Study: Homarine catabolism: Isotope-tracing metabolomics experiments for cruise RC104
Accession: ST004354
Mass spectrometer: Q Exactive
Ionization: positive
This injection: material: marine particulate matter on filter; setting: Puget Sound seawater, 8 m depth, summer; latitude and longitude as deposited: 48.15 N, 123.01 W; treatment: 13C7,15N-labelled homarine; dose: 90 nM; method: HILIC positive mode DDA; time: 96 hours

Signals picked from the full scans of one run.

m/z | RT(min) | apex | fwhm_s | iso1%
138.1024 | 20.03 | 7.8e3 | 14 | -
221.0230 | 20.06 | 3.8e4 | 411 | -
73.5323 | 20.06 | 2.5e4 | 14 | -
242.9954 | 20.06 | 8.7e3 | 18 | -
147.0076 | 20.08 | 1.1e4 | 38 | -
178.1224 | 20.10 | 8.9e3 | 62 | -
168.0500 | 20.10 | 8.5e3 | 171 | -
165.0638 | 20.13 | 3.8e4 | 39 | -
91.5428 | 20.13 | 1.2e4 | 39 | -
274.2736 | 20.13 | 8.7e3 | 48 | -
222.0238 | 20.15 | 1.2e4 | 157 | -
226.1798 | 20.15 | 8.1e3 | 47 | -
497.9175 | 20.17 | 9.0e3 | 45 | -
73.0777 | 20.17 | 8.6e3 | 32 | -
348.9762 | 20.17 | 8.4e3 | 34 | -
115.0601 | 20.19 | 8.7e3 | 12 | -
161.9987 | 20.19 | 8.1e3 | 26 | -
396.0925 | 20.22 | 1.5e4 | 20 | -
88.0889 | 20.22 | 8.5e3 | 58 | -
223.0206 | 20.24 | 1.5e4 | 81 | -
468.9047 | 20.24 | 9.0e3 | 29 | -
183.0338 | 20.24 | 7.9e3 | 79 | -
77.0392 | 20.26 | 1.3e4 | 45 | -
397.9702 | 20.26 | 9.0e3 | 18 | -
125.1073 | 20.28 | 1.0e4 | 158 | -
187.1075 | 20.33 | 8.8e3 | 59 | -
89.0601 | 20.35 | 9.7e3 | 119 | -
158.1538 | 20.35 | 8.5e3 | 49 | -
156.9823 | 20.38 | 2.2e4 | 7 | -
317.0775 | 20.38 | 9.1e3 | 35 | -
123.3939 | 20.40 | 8.2e3 | 14 | -
398.9669 | 20.44 | 1.2e4 | 14 | -
418.9512 | 20.44 | 9.3e3 | 83 | -
153.0504 | 20.44 | 8.2e3 | 80 | -
142.1225 | 20.44 | 8.0e3 | 8 | -
198.0091 | 20.47 | 3.6e4 | 14 | -
542.9394 | 20.47 | 8.8e3 | 73 | -
120.0326 | 20.49 | 1.1e4 | 29 | -
313.1428 | 20.49 | 1.0e4 | 39 | -
123.3943 | 20.49 | 9.4e3 | 19 | -
